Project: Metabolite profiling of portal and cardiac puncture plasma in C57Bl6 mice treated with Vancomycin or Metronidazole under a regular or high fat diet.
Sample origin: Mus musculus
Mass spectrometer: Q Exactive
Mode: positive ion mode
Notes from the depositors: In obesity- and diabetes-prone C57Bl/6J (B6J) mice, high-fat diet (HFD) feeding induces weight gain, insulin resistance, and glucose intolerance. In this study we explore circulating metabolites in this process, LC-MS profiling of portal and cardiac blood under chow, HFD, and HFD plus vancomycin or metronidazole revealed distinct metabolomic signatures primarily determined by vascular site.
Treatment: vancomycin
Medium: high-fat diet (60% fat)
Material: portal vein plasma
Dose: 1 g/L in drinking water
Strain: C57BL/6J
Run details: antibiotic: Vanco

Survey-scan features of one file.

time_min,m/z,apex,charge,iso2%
1.84,123.080,2.3e6,-,-
1.84,350.251,2.0e6,1,-
1.84,264.179,1.9e6,-,-
1.84,378.282,1.7e6,1,-
1.84,387.190,1.2e6,1,-
1.84,211.132,8.2e5,-,-
1.84,208.168,7.0e5,-,-
1.84,373.183,6.9e5,-,-
1.84,209.152,6.4e5,-,-
1.84,209.176,5.1e5,-,-
1.84,251.126,4.3e5,-,-
1.84,191.142,3.7e5,-,-
1.84,381.214,3.6e5,-,-
1.84,612.248,3.5e5,-,-
1.84,125.059,2.9e5,-,-
1.84,302.157,2.4e5,-,-
1.84,522.220,1.8e5,-,-
1.84,269.134,2.6e6,1,-
1.84,331.209,4.2e5,-,-
1.84,274.165,4.0e5,-,-
1.84,285.121,3.6e5,-,-
1.84,173.132,3.0e5,-,-
1.84,73.264,2.8e5,-,-
1.84,143.069,2.7e5,-,-
1.84,445.240,2.4e5,-,-
1.84,665.240,2.2e5,-,-
1.84,293.134,5.1e5,-,-
1.84,302.194,2.4e5,-,-
1.84,168.122,2.1e5,-,-
1.85,253.142,2.2e6,1,-
1.85,611.245,8.7e5,-,-
1.85,359.167,4.7e5,-,-
1.85,179.106,3.9e5,-,-
1.85,394.223,3.4e5,-,-
1.85,480.277,3.0e5,-,-
1.85,157.121,3.0e5,-,-
1.85,79.054,2.6e5,-,-
1.85,311.123,2.5e5,-,-
1.85,223.095,2.2e5,-,-
1.85,478.194,1.9e6,1,-
1.85,283.188,1.4e6,-,-
1.85,228.122,5.9e5,-,-
1.85,248.184,4.6e5,-,-
1.85,394.204,4.4e5,-,-
1.85,151.111,2.8e5,-,-
1.85,234.132,2.7e5,-,-
1.85,195.137,2.0e5,-,-
1.85,231.149,1.9e5,-,-
1.85,101.023,1.8e5,-,-
1.86,188.127,2.1e6,1,-
1.86,242.137,1.7e6,1,-
1.86,231.158,1.3e6,1,-
1.86,81.069,5.0e5,-,-
1.86,240.085,3.1e5,-,-
1.86,420.220,2.0e5,-,-
1.86,153.090,1.8e6,-,-
1.86,197.116,9.7e5,-,-
1.86,209.116,9.1e5,-,-
1.86,192.137,7.7e5,-,-
1.86,364.266,4.9e5,-,-
1.86,317.193,4.7e5,-,-
1.86,346.256,4.7e5,-,-
1.86,167.106,4.6e5,-,-
1.86,277.141,3.0e5,-,-
1.86,261.147,2.8e5,-,-
1.86,361.328,2.4e5,-,-
1.86,196.125,2.0e5,-,-
1.86,326.119,1.9e5,-,-
1.87,336.235,1.8e6,1,-
1.87,341.191,9.8e5,1,-
1.87,214.106,6.1e5,-,-
1.87,176.070,4.6e5,-,-
1.87,202.114,3.7e5,-,-
1.87,139.111,3.4e5,-,-
1.87,345.151,3.2e5,-,-
1.87,190.049,2.3e5,-,-
1.87,286.199,1.8e5,-,-
1.87,378.355,4.6e5,-,-
1.87,283.173,3.1e5,-,-
1.87,129.054,2.8e5,-,-
1.87,380.189,2.1e5,-,-
1.87,347.204,1.9e5,-,-
1.87,331.163,1.8e5,-,-
1.88,155.069,2.3e6,-,-
1.88,460.213,1.6e6,1,-
1.88,374.140,1.4e6,-,-
1.88,239.126,1.2e6,1,-
1.88,119.085,1.2e6,-,-
1.88,250.163,5.0e5,-,-
1.88,282.028,4.5e5,-,-
1.88,111.043,3.7e5,-,-
1.88,237.990,3.4e5,-,-
1.88,265.998,2.9e5,-,-
1.88,109.064,2.5e5,-,-
1.88,154.093,2.2e5,-,-
1.88,70.010,2.1e5,-,-
1.88,498.220,1.9e5,-,-
1.88,351.327,1.8e5,-,-
1.88,210.119,1.7e5,-,-
1.88,173.080,2.8e6,1,-
1.88,327.175,2.4e6,1,-
1.88,279.017,2.2e6,-,-
1.88,304.209,2.1e6,1,-
1.88,137.059,1.5e6,-,-
1.88,364.339,1.1e6,1,-
1.88,325.116,9.6e5,-,-
1.88,165.090,4.8e5,-,-
1.88,255.119,4.7e5,-,-
1.88,657.250,4.7e5,1,-
1.88,163.074,4.7e5,-,-
1.88,347.313,4.0e5,-,-
1.88,147.064,2.1e5,-,-
1.88,419.141,1.7e5,-,-
1.88,190.106,6.2e5,-,-
1.88,205.121,5.7e5,-,-
1.88,354.334,4.6e5,-,-
1.88,191.163,4.3e5,-,-
1.88,127.075,4.0e5,-,-
1.88,332.240,3.7e5,-,-
1.88,323.083,3.2e5,-,-
1.88,440.308,2.6e5,-,-
1.88,272.147,2.3e5,-,-
1.88,145.049,2.1e5,-,-
1.88,223.975,1.9e5,-,-
1.89,248.147,1.5e6,-,-
1.89,350.324,8.9e5,-,-
1.89,310.059,7.7e5,-,-
1.89,137.095,7.0e5,-,-
1.89,220.059,6.2e5,-,-
1.89,181.085,5.0e5,-,-
1.89,333.297,4.7e5,-,-
1.89,219.121,4.4e5,-,-
1.89,211.095,3.7e5,-,-
1.89,272.184,2.8e5,-,-
1.89,538.215,2.2e5,-,-
1.89,93.069,2.0e5,-,-
1.89,212.148,2.0e5,-,-
1.89,254.100,1.9e5,-,-
1.89,228.230,1.8e5,-,-
1.89,71.794,1.7e5,-,-
1.89,174.112,1.7e5,-,-
1.89,197.080,1.7e5,-,-
1.89,244.153,1.9e6,1,-
1.89,141.054,1.7e6,-,-
1.89,256.116,1.5e6,1,-
1.89,285.167,1.4e6,1,40
1.89,266.005,8.4e5,-,-
1.89,352.318,7.6e5,-,-
1.89,203.090,6.0e5,-,-
1.89,358.146,5.5e5,-,-
1.89,494.189,3.8e5,-,-
1.89,359.157,3.5e5,-,-
1.89,295.012,3.3e5,-,-
1.89,501.302,2.5e5,-,-
1.89,180.068,2.4e5,-,-
1.89,95.049,2.4e5,-,-
1.89,264.168,2.1e5,-,-
1.89,85.027,1.9e5,-,-
1.90,361.173,1.6e6,1,-
1.90,113.059,1.3e6,-,-
1.90,224.090,8.8e5,-,-
1.90,249.204,6.0e5,-,-
1.90,121.064,6.0e5,-,-
1.90,226.106,4.9e5,-,-
1.90,258.204,4.9e5,-,-
1.90,261.204,4.4e5,-,-
1.90,206.153,2.1e5,-,-
1.90,283.092,1.9e5,-,-
1.90,158.153,1.8e6,1,-
1.90,336.308,1.7e6,1,-
1.90,319.282,1.1e6,1,-
1.90,167.069,9.0e5,-,-
1.90,149.059,8.1e5,-,-
1.90,71.085,7.6e5,-,-
1.90,459.255,2.4e5,-,-
1.90,343.126,2.3e5,-,-
1.90,441.245,2.2e5,-,-
1.90,388.249,2.1e5,-,-
1.90,401.250,2.1e5,-,-
1.90,457.180,2.0e5,-,-
1.90,373.219,2.0e5,-,-
1.91,232.153,1.8e6,1,-
1.91,267.118,1.7e6,1,-
1.91,209.077,1.2e6,-,-
1.91,393.162,7.9e5,-,-
1.91,100.075,6.6e5,-,-
1.91,313.160,5.7e5,-,-
1.91,346.165,4.9e5,-,-
1.91,403.147,3.2e5,-,-
1.91,508.205,3.0e5,-,-
1.91,331.126,3.0e5,-,-
1.91,221.054,2.5e5,-,-
1.91,448.230,2.4e5,-,-
1.91,389.131,2.3e5,-,-
1.91,228.085,2.2e5,-,-
1.91,118.085,2.1e5,-,-
1.91,639.882,2.0e5,-,-
1.91,95.085,1.8e6,-,-
1.91,118.064,1.0e6,-,-
1.91,258.168,9.9e5,-,-
